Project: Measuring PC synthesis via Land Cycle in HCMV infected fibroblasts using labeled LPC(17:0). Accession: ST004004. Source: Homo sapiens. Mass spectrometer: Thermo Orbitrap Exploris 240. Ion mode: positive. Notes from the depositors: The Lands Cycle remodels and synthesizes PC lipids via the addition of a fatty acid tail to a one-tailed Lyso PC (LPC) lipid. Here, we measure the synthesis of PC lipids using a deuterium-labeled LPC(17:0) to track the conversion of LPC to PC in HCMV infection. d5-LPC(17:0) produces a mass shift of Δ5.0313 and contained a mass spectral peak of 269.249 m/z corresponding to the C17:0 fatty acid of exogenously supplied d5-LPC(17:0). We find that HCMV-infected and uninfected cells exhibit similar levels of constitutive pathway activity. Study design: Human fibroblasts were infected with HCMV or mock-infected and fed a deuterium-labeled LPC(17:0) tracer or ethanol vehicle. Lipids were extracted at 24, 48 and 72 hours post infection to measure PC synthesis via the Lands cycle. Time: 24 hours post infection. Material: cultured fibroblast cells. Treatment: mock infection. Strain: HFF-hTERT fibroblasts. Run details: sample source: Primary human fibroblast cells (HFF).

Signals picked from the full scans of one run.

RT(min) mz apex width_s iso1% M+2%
11.20 780.7076 1.2e5 8 54 -
11.20 1051.9139 7.4e4 13 74 -
11.21 864.8016 1.1e5 8 - -
11.21 965.8369 9.4e4 3 43 -
11.22 819.7265 1.4e5 12 - -
11.24 921.7650 8.6e4 5 - -
11.24 1077.9303 6.3e4 14 - -
11.25 899.7096 3.8e5 5 60 20
11.25 936.8021 9.7e4 4 73 42
11.25 915.6835 7.4e4 5 44 -
11.27 782.7233 3.3e5 13 - -
11.27 866.8168 2.0e5 6 81 17
11.27 807.7267 9.7e4 10 - -
11.28 787.6776 8.5e4 4 39 -
11.28 784.7299 6.7e4 9 - -
11.29 863.6912 4.8e5 4 57 22
11.29 922.7649 3.2e5 5 68 25
11.29 901.6471 7.7e4 5 48 -
11.30 885.6730 6.2e5 5 73 25
11.30 950.7950 6.0e5 5 76 25
11.30 907.7282 2.5e5 4 60 26
11.30 838.7853 1.3e5 6 54 -
11.30 773.6628 1.1e5 5 49 -
11.30 936.7771 1.0e5 4 - -
11.31 768.7078 4.2e5 5 58 16
11.31 852.8014 3.9e5 6 64 21
11.31 806.7234 1.6e5 9 - -
11.32 844.7389 1.9e5 18 56 -
11.33 1424.3906 1.2e5 4 122 -
11.34 928.8328 1.6e5 18 61 -
11.36 369.3516 1.8e5 6 24 -
11.36 720.6661 1.2e5 5 54 -
11.36 617.5269 1.1e5 4 48 -
11.40 799.6787 3.7e5 6 52 19
11.40 864.8014 2.4e5 6 63 -
11.40 836.7702 1.7e5 5 53 -
11.42 687.6050 6.7e4 4 - -
11.43 952.8321 2.1e5 11 54 -
11.43 868.7387 2.1e5 5 53 -
11.43 766.7437 6.9e4 4 63 -
11.45 833.7424 7.0e4 11 - -
11.46 875.7099 2.5e5 8 59 -
11.47 870.7545 7.4e5 9 62 -
11.47 954.8479 5.6e5 8 66 -
11.47 940.8301 1.5e5 15 59 -
11.47 912.8006 6.7e4 8 66 -
11.48 862.7860 1.6e5 8 57 -
11.48 832.7392 1.0e5 11 - -
11.48 531.2716 8.5e4 64 - -
11.49 890.8169 2.6e5 9 70 -
11.49 907.8429 6.4e4 8 - -
11.49 841.6683 6.4e4 8 - -
11.50 825.6944 5.2e5 8 56 19
11.51 792.7589 7.7e4 3 - -
11.52 866.8172 1.9e5 5 58 -
11.52 783.7266 1.9e5 11 - -
11.52 923.7810 1.9e5 6 76 23
11.52 968.7700 1.0e5 4 83 -
11.52 569.3667 8.0e4 131 - -
11.53 966.8483 5.2e5 9 65 27
11.53 938.8168 2.9e5 9 74 -
11.53 899.7098 1.5e5 7 - -
11.55 917.6991 1.7e5 6 66 -
11.55 425.1741 7.2e4 100 - -
11.56 858.7545 7.4e4 15 - -
11.57 693.5582 7.5e5 4 55 16
11.57 758.6815 2.3e5 4 53 12
11.58 730.6497 1.4e5 4 56 23
11.58 709.5324 1.0e5 4 65 -
11.59 1499.4099 1.4e5 4 - -
11.59 1501.4085 1.4e5 4 - -
11.59 787.6046 1.1e5 3 - -
11.59 924.8379 8.9e4 6 56 -
11.59 706.5383 6.6e4 11 - -
11.61 944.7700 7.7e4 6 63 -
11.62 808.7389 5.0e5 7 56 -
11.62 892.8326 4.1e5 7 73 -
11.62 851.7100 4.1e5 9 54 22
11.62 916.8324 2.7e5 8 60 -
11.62 1500.4091 1.7e5 4 - -
11.62 813.6939 1.5e5 6 60 -
11.62 1502.4084 1.1e5 5 53 -
11.62 1498.4089 8.3e4 4 - -
11.62 1029.8674 6.3e4 3 - -
11.63 920.7701 3.2e5 8 66 -
11.63 1004.8636 2.2e5 6 68 -
11.63 888.8018 1.6e5 5 54 -
11.63 878.8174 1.4e5 4 - -
11.63 925.7252 9.6e4 7 55 -
11.63 502.2927 8.2e4 10 - -
11.63 631.5425 7.9e4 4 - -
11.66 708.6659 8.5e4 4 54 -
11.66 1132.8635 6.8e4 4 - -
11.66 724.5278 6.8e4 7 - -
11.67 643.5423 6.3e5 5 48 14
11.67 638.5873 1.5e5 5 53 -
11.68 664.6027 6.9e5 5 43 14
11.68 748.6968 6.4e5 6 49 19
11.68 722.6813 5.2e5 5 54 13
11.68 669.5581 4.9e5 6 55 11
11.68 970.7855 1.3e5 6 83 -
11.68 1054.8799 7.4e4 6 82 -
11.69 734.6810 1.0e5 6 54 -
11.69 706.6499 7.2e4 8 64 -
11.72 840.7133 1.0e5 7 41 -
11.72 920.8549 9.3e4 6 - -
11.73 918.8481 4.3e5 8 - -
11.73 993.8680 6.7e4 5 - -
11.75 838.7864 1.9e5 4 74 -
11.75 893.6995 1.8e5 5 53 -
11.75 839.7100 1.7e5 6 - -
11.75 928.8326 1.4e5 6 73 -
11.75 852.8008 8.5e4 6 56 -
11.75 996.8013 6.6e4 5 79 -
11.76 942.8480 8.5e5 4 63 -
11.76 834.7545 6.0e5 9 64 23
11.76 801.6942 5.0e5 4 45 23
11.76 914.8167 4.5e5 4 52 -
11.76 866.8168 3.6e5 4 79 22
11.76 919.8517 3.1e5 7 - -
11.76 946.7854 1.9e5 7 79 -
11.76 702.6184 1.1e5 4 72 -
11.76 787.7107 1.0e5 6 - -
11.76 1030.8791 9.5e4 8 80 -
11.76 908.7703 8.7e4 6 - -
11.76 945.7124 7.1e4 5 - -
11.76 635.5166 7.0e4 3 - -
11.76 366.3730 6.6e4 42 - -
11.77 698.6812 5.1e5 5 53 16
11.77 1216.0951 2.3e5 4 111 61
11.77 1211.1402 1.0e5 3 - -
11.77 684.6648 1.0e5 6 51 -
11.77 992.8639 8.6e4 7 - -
11.77 656.6343 7.9e4 3 - -
11.77 674.5049 7.0e4 50 - -
11.77 772.6897 6.4e4 4 - -
11.78 1316.1277 3.1e5 4 109 -
11.78 1311.1716 9.8e4 3 115 -
11.78 770.6483 7.5e4 3 - -
11.79 614.5872 1.9e5 4 46 -
11.79 787.5610 1.1e5 4 - -
11.80 735.5476 7.4e5 5 47 21
11.80 770.6807 3.7e5 5 61 -
11.80 697.5922 2.2e5 4 51 -
11.80 1416.1570 2.0e5 4 97 55
11.80 1411.2023 1.9e5 3 107 -
11.80 728.6339 1.3e5 4 - -
11.80 797.7003 8.3e4 4 - -
11.81 741.6291 6.5e5 5 55 21
11.81 940.8326 4.7e5 6 - -
11.81 901.7952 3.2e5 9 - -
11.81 919.7143 1.8e5 7 73 -
11.81 926.8003 1.7e5 5 - -
11.81 884.7699 1.2e5 11 61 -
11.81 729.6372 1.0e5 4 - -
11.81 796.6963 9.7e4 5 - -
11.81 876.8014 7.8e4 11 - -
11.81 531.4613 6.5e4 22 - -
11.81 713.6483 6.5e4 3 - -
11.82 843.6837 1.8e5 6 48 -
11.83 860.7702 3.7e5 9 72 -
11.83 1342.1426 1.1e5 3 103 -
11.83 964.7392 9.2e4 9 83 -
11.84 878.8160 2.0e5 6 - -
11.84 865.7254 8.9e4 9 72 -
11.85 892.8324 7.9e5 8 68 -
11.85 864.8015 4.8e5 6 65 -
11.85 941.8361 3.0e5 6 - -
11.85 967.8514 1.4e5 4 - -
11.85 1573.4294 1.2e5 6 - -
11.85 1575.4289 1.1e5 4 105 54
11.85 895.6996 7.8e4 8 - -
11.85 971.7292 6.6e4 7 - -
11.87 710.6809 5.5e5 4 53 -
11.87 288.9219 1.2e5 31 - -
11.87 668.6170 1.1e5 3 - -
11.87 762.2190 7.6e4 43 - -
11.87 730.5362 7.1e4 7 - -
11.87 490.3162 6.6e4 6 - -
11.87 1572.4290 6.5e4 4 - -
11.87 654.6185 6.3e4 3 - -
11.88 1263.1714 7.6e5 4 84 41
11.88 682.6498 4.2e5 4 59 -
11.88 661.5319 2.6e5 5 55 -
11.88 926.8532 2.0e5 7 71 -
11.88 1890.6926 1.3e5 3 144 81
11.88 696.6650 1.3e5 5 57 -
11.88 1450.2777 1.2e5 4 108 -
11.88 393.2907 1.1e5 7 - -
11.88 1347.2667 9.0e4 4 118 -
11.88 1036.8383 8.8e4 4 - -
11.88 514.3948 7.8e4 41 - -
11.89 910.7858 1.6e5 8 59 -
11.89 1574.4293 1.4e5 4 - -
11.89 713.5460 1.3e5 5 - -
11.89 278.2454 9.4e4 177 - -
11.89 1027.9741 9.3e4 4 - -
11.89 371.3156 8.3e4 18 - -
11.89 733.5563 6.6e4 9 - -
11.90 1318.1426 3.8e5 4 108 51
11.90 1313.1880 2.8e5 4 108 -
11.90 673.5914 8.4e4 4 - -
11.91 760.6966 5.5e5 6 59 -
11.91 732.6655 4.4e5 5 50 -
11.91 746.6807 1.4e5 4 66 -
11.91 1476.2952 8.3e4 3 79 -
11.91 549.4876 7.3e4 8 - -
11.91 1368.1584 7.0e4 4 - -
11.91 674.5948 6.6e4 3 - -
11.91 277.1798 6.3e4 108 - -
11.92 711.5478 1.9e5 4 65 -
11.92 921.7156 6.6e4 16 - -
11.94 927.7408 4.4e5 5 60 -
11.94 943.7153 8.1e4 4 - -
11.94 702.5428 6.7e4 7 - -
11.95 890.8171 7.4e5 7 72 -
11.95 894.8483 5.7e5 5 49 20
11.95 904.8320 3.3e5 8 72 -
11.95 869.6997 2.5e5 5 45 30
11.95 992.8634 2.3e5 4 76 -
11.95 964.8320 1.2e5 6 83 -
11.95 995.8810 7.3e4 8 - -
11.95 728.6344 7.0e4 5 - -
11.96 810.7545 6.9e5 5 54 20
11.96 815.7097 1.3e5 6 69 -
11.96 516.3317 7.0e4 15 - -
11.97 737.5636 3.0e5 5 53 -
11.98 692.6342 5.8e5 4 54 -
11.98 886.7858 2.1e5 14 68 -
11.99 786.7124 6.5e5 5 60 21
11.99 758.6808 5.5e5 4 52 -
11.99 697.5894 5.5e5 5 48 -
11.99 777.7315 3.9e5 4 23 -
11.99 743.6450 3.4e5 4 46 -
11.99 1370.1725 2.5e5 3 82 53
11.99 772.6966 2.1e5 5 44 -
11.99 1502.3088 1.1e5 2 82 -
11.99 734.6772 1.0e5 9 35 -
11.99 936.8018 8.1e4 6 89 -
11.99 1295.1474 6.4e4 4 - -
11.99 834.5241 6.3e4 5 - -
12.00 736.6967 8.1e5 6 54 -
12.00 1320.1578 4.1e5 4 123 62
12.00 1315.2034 3.5e5 4 95 49
12.00 1032.8950 3.3e5 8 - -
12.00 762.7122 3.3e5 5 71 19
12.00 1365.2179 1.4e5 3 113 72
12.00 748.6963 1.1e5 6 57 -
12.00 1056.8959 1.1e5 5 57 -
12.00 1062.8538 8.0e4 3 - -
12.00 680.6328 7.9e4 5 - -
12.00 1019.8833 7.8e4 6 - -
12.01 948.8011 7.0e5 7 77 -
12.01 687.5474 4.0e5 5 47 13
12.01 722.6806 2.0e5 4 62 -
12.01 678.6183 1.9e5 5 53 -
12.01 274.2741 1.1e5 47 - -
12.02 708.6657 5.8e5 6 53 -
12.02 739.5619 1.7e5 5 53 -
12.02 683.5739 1.3e5 6 50 -
12.02 694.6355 1.3e5 6 - -
12.02 972.8013 1.3e5 20 70 -
12.02 649.5920 9.4e4 4 63 -
12.02 1528.3251 9.3e4 4 77 -
12.02 548.3582 7.0e4 17 - -
12.03 1033.8983 2.3e5 7 - -
12.03 1282.1431 1.8e5 4 92 -
12.03 712.6968 1.7e5 5 69 -
12.03 1278.1908 1.2e5 3 - -
12.03 628.6022 1.1e5 4 - -
12.03 610.4102 1.0e5 14 - -
12.03 1277.1874 8.7e4 3 - -
12.03 488.3006 8.2e4 4 - -
12.03 489.4151 7.2e4 19 - -
12.04 633.5581 4.3e5 6 53 16
12.04 953.7566 1.7e5 7 64 -
12.04 674.5834 1.1e5 6 - -
12.04 441.2977 9.1e4 184 - -
12.05 895.7153 2.6e5 7 67 33
12.05 947.7294 8.9e4 8 56 -
12.05 575.5030 6.6e4 9 - -
12.06 1008.8951 9.7e5 6 71 24
12.06 916.8326 7.1e5 6 64 -
12.06 841.7254 4.2e5 5 55 20
12.06 929.7562 4.0e5 6 - -
12.06 930.8476 3.4e5 7 61 -
12.06 536.4002 1.0e5 5 - -
12.06 488.3369 6.5e4 14 - -
12.07 994.8787 2.3e5 6 78 -
12.07 1308.1585 8.4e4 6 90 -
12.07 497.3816 7.2e4 14 - -
12.07 306.2768 6.6e4 15 - -
12.10 930.7602 2.2e5 7 39 -
12.11 998.8172 6.4e4 8 - -
12.12 800.7279 8.9e5 4 62 -
12.12 724.6967 2.1e5 5 - -
12.12 675.5502 1.2e5 9 54 -
12.12 759.6836 8.2e4 4 - -
12.12 1647.4486 7.2e4 5 140 -
12.13 738.7124 9.1e5 6 57 18
12.13 654.6184 8.1e5 5 53 13
12.13 696.6659 1.2e5 4 54 -
12.13 1296.1597 1.2e5 4 82 -
12.14 946.8791 9.5e5 6 58 21
12.14 921.7305 2.0e5 8 63 -
12.14 1334.1731 8.7e4 3 - -
12.14 1020.8950 8.1e4 9 - -
12.14 973.7448 6.3e4 9 - -
12.15 970.8794 8.9e5 8 65 -
12.15 826.7434 6.9e5 4 71 20
12.15 942.8481 5.0e5 8 58 -
12.15 747.6052 4.1e5 5 68 -
12.15 867.7414 3.4e5 7 57 19
12.15 812.7280 2.0e5 3 39 -
12.15 955.7712 1.3e5 8 - -
12.15 1021.8993 9.0e4 6 - -
12.15 936.8010 8.9e4 9 - -
12.15 769.6606 8.4e4 3 - -
12.15 798.7122 6.6e4 6 - -
12.16 784.6970 8.2e4 6 77 -
12.17 765.5777 1.4e5 11 - -
12.17 713.5636 1.3e5 9 - -
12.17 1036.9175 9.9e4 4 - -
12.18 894.8478 7.9e5 6 59 21
12.18 866.8175 4.0e5 5 61 26
12.18 974.8166 1.4e5 11 84 -
12.18 912.8010 1.3e5 14 84 -
12.18 1058.9110 8.7e4 8 66 -
12.19 1034.9106 2.5e5 8 - -
12.19 880.8326 1.7e5 6 76 39
12.19 845.6998 1.3e5 5 63 -
12.19 897.7142 6.3e4 3 69 -
12.20 901.7258 7.1e4 9 - -
12.22 382.1708 8.4e4 9 - -
12.22 956.7753 7.9e4 15 - -
12.22 997.8977 7.9e4 15 - -
12.22 704.6340 6.8e4 5 - -
12.22 410.3476 6.6e4 27 - -
12.23 888.8015 6.7e5 8 - -
12.23 972.8928 5.0e5 9 64 24
12.23 762.7124 4.3e5 4 57 -
12.23 893.7573 1.5e5 5 - -
12.23 714.5666 8.3e4 8 - -
12.24 734.6811 2.7e5 4 51 -
12.24 765.7312 1.2e5 6 - -
12.25 685.5897 1.6e5 6 68 -
12.25 748.6967 7.9e4 10 - -
12.25 1530.3419 6.6e4 4 143 -
12.26 889.8047 4.1e5 9 - -
12.26 1322.1744 4.0e5 4 100 -
12.26 680.6340 3.6e5 4 39 -
12.26 871.7153 2.9e5 6 59 18
12.26 923.7289 1.3e5 8 63 -
12.26 675.6070 9.0e4 8 - -
12.27 892.8325 9.3e5 6 69 -
12.27 1317.2182 4.7e5 4 88 -
12.27 1480.3256 4.6e5 4 92 46
12.27 925.8049 4.1e5 4 - -
12.27 906.8477 3.8e5 7 68 -
12.27 764.7276 1.9e5 6 - -
12.27 551.5033 1.3e5 9 - -
12.27 578.5222 8.4e4 8 - -
12.29 1250.1764 4.6e5 4 121 56
12.29 1337.2813 1.2e5 4 83 -
12.29 1306.2213 1.1e5 3 - -
12.29 978.8435 9.1e4 3 - -
12.29 715.5609 7.9e4 5 - -
12.29 1288.1327 7.2e4 3 121 -
12.30 712.6967 7.5e5 3 61 13
12.30 1896.7396 6.0e5 4 130 103
12.30 1351.2965 5.3e5 4 104 61
12.30 684.6650 4.7e5 3 52 -
12.30 1891.7847 3.3e5 3 146 -
12.30 698.6812 2.7e5 3 40 -
12.30 419.3157 2.6e5 629 - -
12.30 663.5475 1.9e5 5 57 -
12.30 788.7277 1.7e5 4 64 -
12.30 938.8170 1.5e5 7 73 -
12.30 1348.1892 1.5e5 3 114 40
12.30 1309.2492 1.2e5 3 104 -
12.30 760.6969 1.2e5 5 - -
12.30 1037.8509 8.9e4 5 - -
12.31 802.7436 7.2e5 5 65 22
12.31 723.6048 3.8e5 6 57 19
12.31 1343.2330 2.6e5 3 69 40
12.31 577.5190 1.7e5 11 - -
12.31 745.6599 7.4e4 3 - -
12.32 1506.3410 1.8e5 4 121 70
12.32 1922.7566 1.6e5 3 123 97
12.32 1000.8322 9.0e4 4 89 -
12.33 1378.3152 1.7e5 3 - -
12.33 1377.3126 1.1e5 4 - -
12.33 1276.1899 8.3e4 3 - -
12.34 1948.7731 1.7e5 3 150 -
12.34 897.7308 1.7e5 8 71 -
12.34 341.2687 8.1e4 37 - -
12.35 690.5669 3.2e5 7 - -
12.35 949.7444 1.6e5 7 76 -
12.35 1724.4628 8.9e4 4 - -
12.35 759.5710 8.6e4 8 - -
